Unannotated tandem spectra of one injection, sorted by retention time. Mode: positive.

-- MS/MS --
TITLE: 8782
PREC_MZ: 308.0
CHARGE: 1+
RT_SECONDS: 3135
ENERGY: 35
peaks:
238.7 | 100
239.7 | 60
244.7 | 53
248.9 | 64
266.8 | 69
280.7 | 36
290.3 | 30
290.9 | 41

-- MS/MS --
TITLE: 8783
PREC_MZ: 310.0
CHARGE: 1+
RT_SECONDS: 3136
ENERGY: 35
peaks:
251.0 | 10
279.9 | 8
281.7 | 39
291.8 | 100

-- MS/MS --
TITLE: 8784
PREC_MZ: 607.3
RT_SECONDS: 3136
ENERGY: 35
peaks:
606.9 | 100

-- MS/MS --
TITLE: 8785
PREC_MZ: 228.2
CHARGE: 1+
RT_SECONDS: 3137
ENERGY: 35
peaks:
227.8 | 100

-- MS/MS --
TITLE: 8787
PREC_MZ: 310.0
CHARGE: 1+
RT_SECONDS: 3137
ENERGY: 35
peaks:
139.9 | 7
263.8 | 63
281.7 | 51
289.2 | 49
291.9 | 70
292.8 | 100
300.1 | 11

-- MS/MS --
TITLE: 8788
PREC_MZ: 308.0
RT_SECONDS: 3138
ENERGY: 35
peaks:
272.7 | 29
289.8 | 100
290.9 | 38

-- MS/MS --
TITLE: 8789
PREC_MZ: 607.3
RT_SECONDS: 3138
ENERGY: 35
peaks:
606.9 | 100

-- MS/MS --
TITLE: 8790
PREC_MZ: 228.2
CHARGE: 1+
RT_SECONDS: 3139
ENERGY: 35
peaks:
227.8 | 100

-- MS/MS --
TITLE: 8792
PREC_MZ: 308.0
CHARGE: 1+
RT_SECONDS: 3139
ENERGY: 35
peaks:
194.9 | 22
265.8 | 23
267.0 | 15
272.0 | 18
282.0 | 41
284.8 | 82
287.9 | 36
299.1 | 100

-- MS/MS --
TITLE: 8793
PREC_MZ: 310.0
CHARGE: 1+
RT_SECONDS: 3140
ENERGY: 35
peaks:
128.9 | 6
166.8 | 7
222.9 | 4
264.9 | 7
282.0 | 8
283.8 | 7
289.0 | 20
291.8 | 100
292.8 | 25
300.7 | 10

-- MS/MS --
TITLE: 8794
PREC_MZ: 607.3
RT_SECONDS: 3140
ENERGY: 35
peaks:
606.9 | 100

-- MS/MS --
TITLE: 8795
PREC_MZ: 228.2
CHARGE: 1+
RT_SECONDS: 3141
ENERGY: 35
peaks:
227.8 | 100

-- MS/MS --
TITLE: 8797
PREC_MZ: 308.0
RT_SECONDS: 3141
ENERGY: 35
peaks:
100.9 | 7
266.1 | 100
272.8 | 34
280.8 | 74
305.7 | 13

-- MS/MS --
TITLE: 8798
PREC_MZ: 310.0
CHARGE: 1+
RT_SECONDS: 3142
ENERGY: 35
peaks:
127.0 | 10
209.3 | 9
251.9 | 25
268.7 | 50
282.9 | 59
292.3 | 100

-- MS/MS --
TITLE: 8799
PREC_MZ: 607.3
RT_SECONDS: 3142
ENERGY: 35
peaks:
606.9 | 100

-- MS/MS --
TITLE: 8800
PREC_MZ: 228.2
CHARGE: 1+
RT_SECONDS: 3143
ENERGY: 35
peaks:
227.8 | 100
228.7 | 11

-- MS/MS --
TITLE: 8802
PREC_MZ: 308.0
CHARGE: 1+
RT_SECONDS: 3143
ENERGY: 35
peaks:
215.0 | 9
234.8 | 10
266.8 | 6
271.2 | 8
278.9 | 22
290.2 | 100
291.0 | 43

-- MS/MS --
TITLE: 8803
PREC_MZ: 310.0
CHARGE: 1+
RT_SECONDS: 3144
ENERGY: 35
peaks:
224.9 | 32
267.8 | 100
273.1 | 68
292.8 | 34

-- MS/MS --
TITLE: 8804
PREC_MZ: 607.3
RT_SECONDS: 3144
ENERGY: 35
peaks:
606.9 | 100

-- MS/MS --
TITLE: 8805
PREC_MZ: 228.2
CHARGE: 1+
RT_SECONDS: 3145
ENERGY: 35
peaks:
227.8 | 100

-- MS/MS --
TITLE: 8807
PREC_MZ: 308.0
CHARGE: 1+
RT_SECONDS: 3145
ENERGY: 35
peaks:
248.8 | 11
288.9 | 15
289.9 | 53
290.8 | 100

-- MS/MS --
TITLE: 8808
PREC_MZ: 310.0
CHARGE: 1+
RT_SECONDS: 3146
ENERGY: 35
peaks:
255.8 | 18
281.9 | 28
282.9 | 17
283.8 | 47
291.8 | 100

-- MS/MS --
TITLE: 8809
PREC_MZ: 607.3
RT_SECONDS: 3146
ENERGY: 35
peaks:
606.9 | 100

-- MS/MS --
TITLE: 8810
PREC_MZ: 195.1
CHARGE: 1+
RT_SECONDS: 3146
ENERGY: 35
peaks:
176.8 | 100

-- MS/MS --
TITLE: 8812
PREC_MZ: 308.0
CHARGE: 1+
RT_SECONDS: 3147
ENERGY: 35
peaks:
258.8 | 11
271.9 | 59
272.7 | 100
289.9 | 63
290.8 | 92
299.2 | 11

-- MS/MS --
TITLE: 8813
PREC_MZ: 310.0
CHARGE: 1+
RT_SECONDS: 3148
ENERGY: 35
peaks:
267.8 | 47
281.8 | 31
291.4 | 100
292.3 | 94
292.9 | 10

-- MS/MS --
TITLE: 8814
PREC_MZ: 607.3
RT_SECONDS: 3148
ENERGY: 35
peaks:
606.9 | 100

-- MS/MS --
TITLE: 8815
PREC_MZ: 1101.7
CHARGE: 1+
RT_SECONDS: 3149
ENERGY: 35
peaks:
484.8 | 6
485.9 | 6
646.9 | 12
647.9 | 20
664.9 | 79
665.9 | 100
860.0 | 6
892.4 | 17
893.2 | 17
1043.3 | 13
1044.0 | 59
1083.5 | 5
1084.1 | 46
1102.0 | 10

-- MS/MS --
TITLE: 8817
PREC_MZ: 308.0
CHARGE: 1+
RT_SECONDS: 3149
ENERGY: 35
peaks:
267.3 | 27
286.9 | 51
299.0 | 100

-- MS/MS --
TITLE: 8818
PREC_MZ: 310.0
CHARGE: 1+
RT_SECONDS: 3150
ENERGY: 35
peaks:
183.1 | 11
267.8 | 53
273.8 | 34
274.7 | 42
282.2 | 34
282.8 | 100
283.8 | 12
293.2 | 41
300.8 | 42

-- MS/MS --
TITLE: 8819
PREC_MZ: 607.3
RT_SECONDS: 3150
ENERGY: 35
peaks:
606.9 | 100

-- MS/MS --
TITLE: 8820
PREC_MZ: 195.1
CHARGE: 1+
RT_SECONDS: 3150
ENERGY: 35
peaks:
165.8 | 100

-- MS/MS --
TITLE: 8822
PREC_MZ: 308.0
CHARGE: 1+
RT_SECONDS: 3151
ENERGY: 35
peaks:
272.9 | 59
287.3 | 13
289.8 | 100
290.9 | 18

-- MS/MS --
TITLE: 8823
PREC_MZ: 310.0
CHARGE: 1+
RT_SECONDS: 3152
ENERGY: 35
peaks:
150.8 | 100
187.0 | 98
281.1 | 24
289.4 | 43

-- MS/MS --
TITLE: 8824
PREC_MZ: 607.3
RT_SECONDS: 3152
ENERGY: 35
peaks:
606.9 | 100

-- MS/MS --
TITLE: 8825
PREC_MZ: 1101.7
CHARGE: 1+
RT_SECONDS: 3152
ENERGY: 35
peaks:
484.9 | 6
486.0 | 9
646.8 | 10
648.0 | 20
664.9 | 65
665.9 | 100
834.8 | 3
860.0 | 4
892.1 | 8
892.9 | 23
970.5 | 4
1043.9 | 59
1084.1 | 54
1102.1 | 11

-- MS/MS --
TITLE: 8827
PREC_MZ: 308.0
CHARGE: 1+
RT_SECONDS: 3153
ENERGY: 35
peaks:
190.9 | 46
233.9 | 16
234.9 | 14
266.9 | 11
272.8 | 29
277.3 | 75
287.1 | 49
289.2 | 43
289.9 | 38
290.9 | 100

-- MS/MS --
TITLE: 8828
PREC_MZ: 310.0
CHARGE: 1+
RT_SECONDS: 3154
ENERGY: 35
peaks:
167.8 | 25
251.7 | 35
264.9 | 21
267.7 | 100
292.8 | 71

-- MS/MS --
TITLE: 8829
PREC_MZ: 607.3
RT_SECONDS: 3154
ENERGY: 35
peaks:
606.9 | 100

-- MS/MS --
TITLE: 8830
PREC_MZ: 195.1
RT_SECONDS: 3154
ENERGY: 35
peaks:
166.9 | 22
180.8 | 100

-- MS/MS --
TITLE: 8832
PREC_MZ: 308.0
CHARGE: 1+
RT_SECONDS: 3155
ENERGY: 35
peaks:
265.7 | 41
267.0 | 30
271.8 | 18
287.9 | 15
290.7 | 100

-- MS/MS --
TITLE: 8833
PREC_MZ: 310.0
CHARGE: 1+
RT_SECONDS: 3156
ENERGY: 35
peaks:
162.8 | 48
252.0 | 36
258.8 | 56
263.9 | 76
273.8 | 27
281.7 | 44
282.8 | 57
283.8 | 14
289.3 | 92
292.7 | 100
297.1 | 20

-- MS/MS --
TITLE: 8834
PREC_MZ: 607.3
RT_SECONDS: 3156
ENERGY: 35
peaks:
606.9 | 100

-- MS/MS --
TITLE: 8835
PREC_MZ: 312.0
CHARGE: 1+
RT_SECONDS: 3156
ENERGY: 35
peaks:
148.9 | 43
155.2 | 13
252.8 | 13
291.8 | 7
292.9 | 42
293.8 | 100

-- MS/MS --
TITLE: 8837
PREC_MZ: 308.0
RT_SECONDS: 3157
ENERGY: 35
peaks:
246.7 | 22
279.7 | 46
280.8 | 11
289.2 | 99
295.7 | 100

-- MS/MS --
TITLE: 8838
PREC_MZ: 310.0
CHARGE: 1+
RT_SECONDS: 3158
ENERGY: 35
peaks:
213.9 | 37
281.8 | 25
282.7 | 62
288.8 | 100
290.0 | 24
292.3 | 81
292.9 | 24

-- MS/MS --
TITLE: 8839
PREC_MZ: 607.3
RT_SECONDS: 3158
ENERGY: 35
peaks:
606.9 | 100

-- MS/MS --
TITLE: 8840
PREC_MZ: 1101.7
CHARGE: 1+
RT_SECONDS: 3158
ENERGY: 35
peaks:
484.8 | 7
486.0 | 6
646.9 | 14
647.9 | 18
664.9 | 66
665.9 | 100
860.0 | 10
892.2 | 18
893.0 | 20
971.1 | 7
1043.4 | 15
1044.0 | 59
1084.1 | 56
1102.1 | 10

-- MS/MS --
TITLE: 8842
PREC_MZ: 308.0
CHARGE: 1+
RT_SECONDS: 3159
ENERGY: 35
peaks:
194.9 | 10
198.9 | 21
273.0 | 17
280.8 | 50
281.9 | 9
287.7 | 7
290.9 | 100
293.2 | 42

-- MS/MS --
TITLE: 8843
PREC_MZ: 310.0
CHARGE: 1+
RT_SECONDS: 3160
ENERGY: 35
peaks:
172.0 | 10
221.8 | 16
235.8 | 11
251.8 | 11
280.9 | 12
281.9 | 4
291.8 | 100

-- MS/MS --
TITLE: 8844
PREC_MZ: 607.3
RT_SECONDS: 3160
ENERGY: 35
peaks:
606.8 | 100

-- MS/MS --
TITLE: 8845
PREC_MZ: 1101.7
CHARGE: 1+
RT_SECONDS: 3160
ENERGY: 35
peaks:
484.8 | 5
485.9 | 7
607.9 | 4
646.8 | 13
648.0 | 17
664.8 | 64
665.9 | 100
892.1 | 12
893.0 | 24
971.1 | 4
1043.9 | 61
1084.1 | 48
1085.2 | 4
1102.1 | 12

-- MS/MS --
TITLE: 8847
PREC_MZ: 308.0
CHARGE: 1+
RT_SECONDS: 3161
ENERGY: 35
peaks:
136.8 | 10
266.7 | 16
270.8 | 6
272.8 | 16
280.9 | 24
289.7 | 100
290.7 | 27

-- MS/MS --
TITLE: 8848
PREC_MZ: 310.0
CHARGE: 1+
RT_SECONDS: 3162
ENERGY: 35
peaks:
151.9 | 4
263.7 | 7
266.3 | 7
268.8 | 11
281.3 | 4
282.7 | 15
289.3 | 26
291.9 | 100
293.0 | 64

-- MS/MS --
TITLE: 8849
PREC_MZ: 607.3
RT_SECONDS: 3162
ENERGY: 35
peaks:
606.9 | 100

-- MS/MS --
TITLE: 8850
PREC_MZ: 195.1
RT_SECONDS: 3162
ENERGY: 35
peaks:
194.6 | 100

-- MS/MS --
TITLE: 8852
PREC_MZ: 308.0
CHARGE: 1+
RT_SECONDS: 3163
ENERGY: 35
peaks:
195.8 | 30
215.8 | 23
249.9 | 91
265.0 | 57
272.3 | 80
288.8 | 48
289.9 | 100

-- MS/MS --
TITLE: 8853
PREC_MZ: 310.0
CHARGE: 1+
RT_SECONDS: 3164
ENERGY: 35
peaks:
201.9 | 12
250.8 | 15
265.8 | 29
268.8 | 18
273.8 | 45
289.3 | 100
300.3 | 17

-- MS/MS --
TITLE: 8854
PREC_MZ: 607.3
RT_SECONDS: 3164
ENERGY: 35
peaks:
606.9 | 100

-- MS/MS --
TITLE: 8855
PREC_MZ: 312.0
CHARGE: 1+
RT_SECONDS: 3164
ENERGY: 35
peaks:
198.9 | 76
254.0 | 53
283.3 | 100
303.2 | 90

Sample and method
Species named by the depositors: Solanum lycopersicum
Mass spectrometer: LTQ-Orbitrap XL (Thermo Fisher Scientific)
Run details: cultivar: Micro-Tom; organism: Solanum lycopersicum; ecotype: Micro-Tom; tissue: fruit; dev stage: stage 2 fruit
Study: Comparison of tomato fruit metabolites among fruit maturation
